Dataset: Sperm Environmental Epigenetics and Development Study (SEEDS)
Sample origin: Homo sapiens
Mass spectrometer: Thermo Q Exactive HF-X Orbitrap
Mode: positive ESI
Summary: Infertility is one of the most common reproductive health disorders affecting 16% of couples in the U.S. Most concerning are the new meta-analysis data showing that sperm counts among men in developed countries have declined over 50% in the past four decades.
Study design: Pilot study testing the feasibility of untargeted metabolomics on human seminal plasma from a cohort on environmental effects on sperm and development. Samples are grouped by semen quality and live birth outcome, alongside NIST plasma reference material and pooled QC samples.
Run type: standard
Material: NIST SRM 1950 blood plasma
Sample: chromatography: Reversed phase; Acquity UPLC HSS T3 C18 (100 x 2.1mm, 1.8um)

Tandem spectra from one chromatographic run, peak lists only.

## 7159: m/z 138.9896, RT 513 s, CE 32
strong (>30%): 61.899 117.845

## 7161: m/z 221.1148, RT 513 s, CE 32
strong (>30%): 84.960 161.060 221.117
medium (5-30%): 90.977 144.994 161.013 163.007 175.008 175.076 179.024 179.072 189.005 207.010

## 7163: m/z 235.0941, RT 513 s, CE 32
strong (>30%): 235.092
weak (<5%): 84.960 121.978 163.027 188.968 189.043 207.056 220.989

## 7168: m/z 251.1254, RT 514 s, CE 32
strong (>30%): 188.969 206.980 218.980 236.991 251.129
medium (5-30%): 84.960 98.984 173.014 174.954 189.005 192.965 195.083 202.987 220.996

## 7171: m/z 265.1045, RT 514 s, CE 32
strong (>30%): 84.960 202.986 220.995 232.995 237.907 251.007 265.102
medium (5-30%): 89.997 98.975 99.961 172.975 190.986 194.917 208.970 232.930 250.887

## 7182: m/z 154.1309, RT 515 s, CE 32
strong (>30%): 90.903 113.019 122.929 140.940 141.014
medium (5-30%): 89.906 90.947 95.008 99.003 106.943 108.959 121.932 123.003 127.035 139.942
weak (<5%): 107.971 108.914 109.101

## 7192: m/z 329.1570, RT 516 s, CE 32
strong (>30%): 98.984 255.121 297.877 329.156
medium (5-30%): 183.062 284.124 297.047 315.886

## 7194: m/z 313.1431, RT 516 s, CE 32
strong (>30%): 91.054 299.062
medium (5-30%): 149.022 265.023 281.052 283.031 297.046
weak (<5%): 93.949 159.014 251.761 296.956 299.141

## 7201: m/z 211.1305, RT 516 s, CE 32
strong (>30%): 211.132
medium (5-30%): 104.984 132.979 163.001 178.987 179.105 196.923
weak (<5%): 84.959 102.969 118.964 123.042 127.957 132.959 134.996 145.966 159.981 179.071 196.960

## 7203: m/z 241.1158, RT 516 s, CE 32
strong (>30%): 183.912 241.115
medium (5-30%): 105.034 201.923 209.115 227.022 227.938 229.000
weak (<5%): 55.934 84.959 165.901 177.086 185.927 196.920 203.940 210.990 226.957 229.915

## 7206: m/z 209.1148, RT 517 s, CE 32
strong (>30%): 84.960 176.984 209.116
medium (5-30%): 56.943 72.938 90.948 99.081 114.985 118.943 130.980 132.995 148.991 149.014 158.974 162.995 177.090 183.913 194.990

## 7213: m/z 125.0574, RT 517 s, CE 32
strong (>30%): 111.023
medium (5-30%): 78.997 92.901 92.950 93.013 97.008 108.941 110.957 125.059
weak (<5%): 55.018 69.034 79.055 90.997 95.933 97.028 97.076 107.085 108.044

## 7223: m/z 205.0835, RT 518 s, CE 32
strong (>30%): 145.967 177.956 190.997 191.972
medium (5-30%): 83.930 84.960 127.956 129.000 144.960 149.024 158.971 159.947 163.977 172.986 176.983 177.043 187.001 205.084

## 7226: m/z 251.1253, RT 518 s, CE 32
strong (>30%): 188.970 206.980 218.979 236.993 251.129
medium (5-30%): 84.959 98.984 105.033 123.042 132.038 161.010 173.011 174.954 191.062 192.964 204.964 220.995
weak (<5%): 129.866

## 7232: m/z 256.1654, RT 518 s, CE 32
strong (>30%): 114.128 196.920 241.956 242.930 256.166
medium (5-30%): 84.960 168.926 182.909 183.912 185.928 186.938 198.903 200.919 203.939 214.932 216.914 224.918 227.936

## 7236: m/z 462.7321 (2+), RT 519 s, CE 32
strong (>30%): 86.097 110.072 132.103 724.887 915.189
medium (5-30%): 73.777 106.056

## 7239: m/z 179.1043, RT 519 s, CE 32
strong (>30%): 72.937 84.960 90.948 104.963 104.985 116.963 132.958 132.980 161.013
medium (5-30%): 56.943 102.970 118.944 133.016 146.973 150.966 163.002 164.985 179.107

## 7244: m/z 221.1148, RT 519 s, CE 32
strong (>30%): 221.116
medium (5-30%): 84.960 90.977 144.993 161.015 163.006 175.005 179.024 207.017

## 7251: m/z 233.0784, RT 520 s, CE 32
strong (>30%): 173.049 201.047 219.024
medium (5-30%): 56.965 84.960 99.080 100.991 155.038 156.992 171.006 175.003 183.032 187.002 189.016 191.059 205.010 220.996 233.075

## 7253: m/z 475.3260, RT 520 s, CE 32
strong (>30%): 475.326
weak (<5%): 90.040 289.956

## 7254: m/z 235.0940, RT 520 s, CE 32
strong (>30%): 84.960 98.975 179.104 188.969 189.045 202.980 207.057 220.987

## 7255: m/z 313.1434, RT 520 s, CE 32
strong (>30%): 299.061
medium (5-30%): 91.054 149.024 265.023 281.052 283.031 297.046
weak (<5%): 57.070 123.041 220.886

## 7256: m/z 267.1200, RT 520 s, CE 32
strong (>30%): 84.960 203.110 204.980

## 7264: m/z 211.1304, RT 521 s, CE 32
strong (>30%): 104.985 132.980 134.996 151.075 163.002 178.986 179.104 196.919
medium (5-30%): 80.949 84.960 102.968 123.042 127.957 145.967 151.114 161.012 177.993 183.155

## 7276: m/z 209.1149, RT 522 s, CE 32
strong (>30%): 84.960 176.984 209.117
medium (5-30%): 70.958 72.937 90.948 99.080 114.985 118.943 130.979 132.995 144.983 148.990 158.973 162.992 177.090 183.914 194.997

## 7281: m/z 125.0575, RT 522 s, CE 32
strong (>30%): 111.023
medium (5-30%): 69.034 78.997 92.901 92.949 93.013 97.008 108.941 110.957
weak (<5%): 79.055 83.049 95.933 97.064 107.029 107.086 108.044 110.912

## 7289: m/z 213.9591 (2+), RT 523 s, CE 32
strong (>30%): 183.912 201.923
medium (5-30%): 55.934 141.001 168.925 185.927 186.936 199.943 203.939 217.954 219.934
weak (<5%): 84.959 88.075 181.902 198.983 199.983 213.959 259.134

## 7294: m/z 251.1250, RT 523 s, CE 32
strong (>30%): 188.970 206.980 218.980 236.991
medium (5-30%): 98.984 109.065 161.010 173.011 174.954 191.067 192.964 204.963 205.008 220.996 236.949
weak (<5%): 103.955

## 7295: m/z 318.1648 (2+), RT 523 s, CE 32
strong (>30%): 318.165 613.339
medium (5-30%): 202.874 218.868 220.883 614.343
weak (<5%): 56.328 60.035 62.941 89.194 322.953

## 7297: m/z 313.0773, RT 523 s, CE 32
strong (>30%): 299.062
medium (5-30%): 91.054 149.024 281.054 283.034 297.049
weak (<5%): 52.031 57.070 109.067 265.024 267.002 280.884

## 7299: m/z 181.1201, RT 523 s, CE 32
strong (>30%): 84.960
medium (5-30%): 89.940 90.948 102.948 102.970 104.964 105.935 116.986 121.008 134.997 149.026 149.962
weak (<5%): 71.929 72.937 106.993 119.951 139.018 163.037

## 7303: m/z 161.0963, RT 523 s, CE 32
strong (>30%): 84.960 96.938
medium (5-30%): 56.965 72.937 100.112 102.970 103.939 114.948 115.013 127.034 128.965 129.031 132.957 133.017 146.972 151.028 159.014 161.096

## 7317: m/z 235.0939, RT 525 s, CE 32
strong (>30%): 81.070 84.960 113.958 146.974 163.027 179.106 188.971 189.047 207.054 220.905 220.986

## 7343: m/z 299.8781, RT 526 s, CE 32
strong (>30%): 141.092 211.134 254.844 255.862 281.053 282.054 283.043 284.041 285.028 285.864
medium (5-30%): 105.935 142.122 149.962 278.137

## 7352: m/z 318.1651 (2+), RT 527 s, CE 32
strong (>30%): 218.868 220.885 318.165 613.339
medium (5-30%): 56.520 71.096 180.839 202.874 215.691 229.143 290.918 303.888 322.952 395.490

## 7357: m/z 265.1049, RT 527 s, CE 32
strong (>30%): 84.960 162.989 181.000 202.985 220.996 232.996 251.011
medium (5-30%): 98.976 146.975 172.976 190.871 207.032 208.884 225.046 234.959 237.908

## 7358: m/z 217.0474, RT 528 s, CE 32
strong (>30%): 99.081 186.969 189.022 202.964 203.016
medium (5-30%): 58.961 70.958 72.937 126.985 130.980 144.998 160.917 171.012 174.932 175.904 185.004 185.066 217.048

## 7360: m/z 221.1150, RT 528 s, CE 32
strong (>30%): 221.116
medium (5-30%): 84.960 90.976 161.014 163.007
weak (<5%): 118.981 144.995 175.003 207.015

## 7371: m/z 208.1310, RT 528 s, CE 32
strong (>30%): 55.935 72.937 84.960 89.940 90.948 102.948 104.963 131.950 149.961 157.966 175.978 176.985 179.957 193.974 208.134
medium (5-30%): 71.929 107.950 147.965

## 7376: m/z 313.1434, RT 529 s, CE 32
strong (>30%): 299.061
medium (5-30%): 91.054 149.023 281.051 283.028 297.047
weak (<5%): 74.039 265.021 266.873 298.983 300.059

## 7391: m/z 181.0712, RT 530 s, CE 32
strong (>30%): 84.960
medium (5-30%): 102.970 116.986 121.008 134.997 149.024 163.065 181.071
weak (<5%): 88.953 102.948 104.964 105.935 106.993 111.024 139.018 149.047 149.962 163.038

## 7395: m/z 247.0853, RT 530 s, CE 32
strong (>30%): 84.960 158.927 175.064 183.911 184.912 186.924 200.943 204.935 218.955 219.026 219.090 232.927 233.040 247.081
medium (5-30%): 131.038 201.012 214.961 215.070

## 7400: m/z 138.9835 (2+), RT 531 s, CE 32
strong (>30%): 66.134 69.984 121.748 125.040 148.547 232.486

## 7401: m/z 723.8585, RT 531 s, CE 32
strong (>30%): 86.097 110.072 250.862 381.173 437.716 466.449

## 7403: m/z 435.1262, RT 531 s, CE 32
strong (>30%): 259.093 417.115 435.123
medium (5-30%): 54.353

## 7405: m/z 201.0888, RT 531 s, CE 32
strong (>30%): 173.049
medium (5-30%): 56.965 84.960 99.081 100.991 106.944 108.959 115.007 136.954 154.965 155.038 159.013 187.022 191.059
weak (<5%): 102.971 124.956 127.008 168.955

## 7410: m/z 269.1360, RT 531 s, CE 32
strong (>30%): 269.137
weak (<5%): 84.960 128.993 222.898 224.952 237.080 240.914 254.973 256.959

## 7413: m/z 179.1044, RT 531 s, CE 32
strong (>30%): 72.937 84.960 90.948 104.964 104.984 116.963 132.959 132.980 161.012
medium (5-30%): 56.942 74.953 102.971 118.943 133.016 146.974 150.968 164.985 179.107

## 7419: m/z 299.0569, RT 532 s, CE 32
strong (>30%): 211.005 229.015 285.040 299.061
medium (5-30%): 84.960 164.963 182.974 192.995 200.984 247.026 257.009 267.033 281.050 283.040
weak (<5%): 136.931 243.030 265.020 285.861

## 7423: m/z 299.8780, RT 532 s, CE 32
strong (>30%): 141.091 211.005 211.133 229.015 285.037 285.863
medium (5-30%): 84.960 192.992 197.892 254.845 255.859 267.033 268.036 272.853 281.049 282.053 283.035 286.041

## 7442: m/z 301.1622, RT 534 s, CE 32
strong (>30%): 269.136
medium (5-30%): 173.048 175.043 254.846 272.856 283.051
weak (<5%): 72.936 114.086 245.047 256.844

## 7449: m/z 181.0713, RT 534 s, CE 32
strong (>30%): 84.960
medium (5-30%): 102.971 116.986 121.008 134.996 149.022 149.045 163.062 181.070
weak (<5%): 102.948 105.935 106.993 111.023 125.003 139.019 149.960 163.037 167.057

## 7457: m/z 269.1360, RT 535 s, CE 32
strong (>30%): 269.137
medium (5-30%): 84.959 163.039 240.973 254.980 256.961
weak (<5%): 72.050 180.928 224.954 237.910 240.909 242.960

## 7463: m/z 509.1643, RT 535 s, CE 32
strong (>30%): 333.131
weak (<5%): 92.343 249.536 273.151 333.222

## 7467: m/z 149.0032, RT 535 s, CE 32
strong (>30%): 84.960
medium (5-30%): 72.937 121.028

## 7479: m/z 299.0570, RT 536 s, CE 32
strong (>30%): 299.060
medium (5-30%): 211.004 229.014 254.848 281.050 283.039 285.035
weak (<5%): 84.959 135.941 150.125 192.995 211.066 267.089 272.857 285.863 293.719

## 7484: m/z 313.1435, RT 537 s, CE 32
strong (>30%): 299.062
medium (5-30%): 91.054 149.023 281.053 283.027 297.047
weak (<5%): 73.046 84.959 123.043 263.061 265.020 267.000 299.141 300.066

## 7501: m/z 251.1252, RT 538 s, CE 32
strong (>30%): 188.970 206.980 223.013 236.990 241.023 251.129
medium (5-30%): 59.049 84.960 98.985 173.010 174.954 192.964 204.965 205.004 218.981 222.969 224.991 243.004

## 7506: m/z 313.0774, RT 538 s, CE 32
strong (>30%): 299.062
medium (5-30%): 91.054 149.024 281.050 283.028 297.046
weak (<5%): 57.070 90.040 265.018 267.004

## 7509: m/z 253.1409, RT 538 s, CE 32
strong (>30%): 84.960 225.081 238.945
medium (5-30%): 78.951 98.985 123.043 155.039 173.052 207.068 208.978 220.977 221.110 224.929 225.010 238.872 238.992 240.961 243.021

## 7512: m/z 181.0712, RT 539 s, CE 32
strong (>30%): 84.960
medium (5-30%): 102.970 116.986 121.008 149.045 163.062 181.071
weak (<5%): 88.952 102.947 105.935 106.993 111.023 134.996 139.019 149.023 149.962 163.038 167.055

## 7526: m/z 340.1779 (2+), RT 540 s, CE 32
strong (>30%): 253.079 657.367
medium (5-30%): 114.091 210.039 221.109 279.094 658.362
weak (<5%): 100.112

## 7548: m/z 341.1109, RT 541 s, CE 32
strong (>30%): 254.083 323.099
medium (5-30%): 114.093 221.112 222.114 253.081 279.111 280.096

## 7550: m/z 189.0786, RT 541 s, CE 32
strong (>30%): 130.065
medium (5-30%): 84.960 124.928 142.939 172.076 189.077
weak (<5%): 92.901 130.042 174.999

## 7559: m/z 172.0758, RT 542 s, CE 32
strong (>30%): 158.017 159.013
medium (5-30%): 80.945 96.963 115.970 116.966 129.986 130.982 144.998 156.997 172.076
weak (<5%): 79.949 98.956 112.968 130.065 141.003 144.001 156.002

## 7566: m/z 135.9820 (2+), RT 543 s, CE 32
strong (>30%): 55.935 59.941 60.938 71.952 72.937 84.959 85.963 86.097 90.948 91.054 93.936 104.963 106.943 108.959
medium (5-30%): 75.935 102.948 104.948 121.941

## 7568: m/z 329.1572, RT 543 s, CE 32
strong (>30%): 98.984 329.156
medium (5-30%): 174.994 255.119 297.042 315.886

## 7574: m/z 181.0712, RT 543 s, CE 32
strong (>30%): 84.960
medium (5-30%): 102.970 116.986 121.008 134.997 149.023 149.046 163.063 181.071
weak (<5%): 88.953 102.948 105.935 106.992 111.024 139.019 149.961 163.038 167.056

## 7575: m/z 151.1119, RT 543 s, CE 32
strong (>30%): 72.937 86.953 88.969 104.963 118.979
medium (5-30%): 56.942 74.953 88.932 89.940 90.948 102.948 118.943 122.975 132.958 136.990
weak (<5%): 84.959 93.070 100.932

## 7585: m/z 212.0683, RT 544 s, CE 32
strong (>30%): 127.956 145.967 159.982 163.977 177.994
medium (5-30%): 83.930 85.946 144.957 179.990 181.917 195.078 195.914 199.928

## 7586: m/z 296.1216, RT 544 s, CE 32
strong (>30%): 296.120
medium (5-30%): 70.065 177.863 180.887 195.876 201.864 207.875 208.884 210.039 213.885 225.887 227.060 251.866 253.079 263.900 269.875 281.913
weak (<5%): 221.107

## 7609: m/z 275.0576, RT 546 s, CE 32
strong (>30%): 261.042
medium (5-30%): 187.005 225.021 243.031 275.058
weak (<5%): 72.937 126.984 128.963 168.995 260.912

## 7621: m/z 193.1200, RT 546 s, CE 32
strong (>30%): 72.937 84.960 116.962 132.958 160.952 161.012 179.023
medium (5-30%): 56.942 90.948 104.963 115.007 118.943 128.957 133.017 146.968 150.969 164.981 178.964

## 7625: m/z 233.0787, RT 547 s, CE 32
strong (>30%): 173.049 201.046 233.076
medium (5-30%): 84.960 155.038 189.016 191.058 205.011 219.022
weak (<5%): 56.965 99.080 100.991 156.991 171.006 175.001 183.032 187.001 220.995
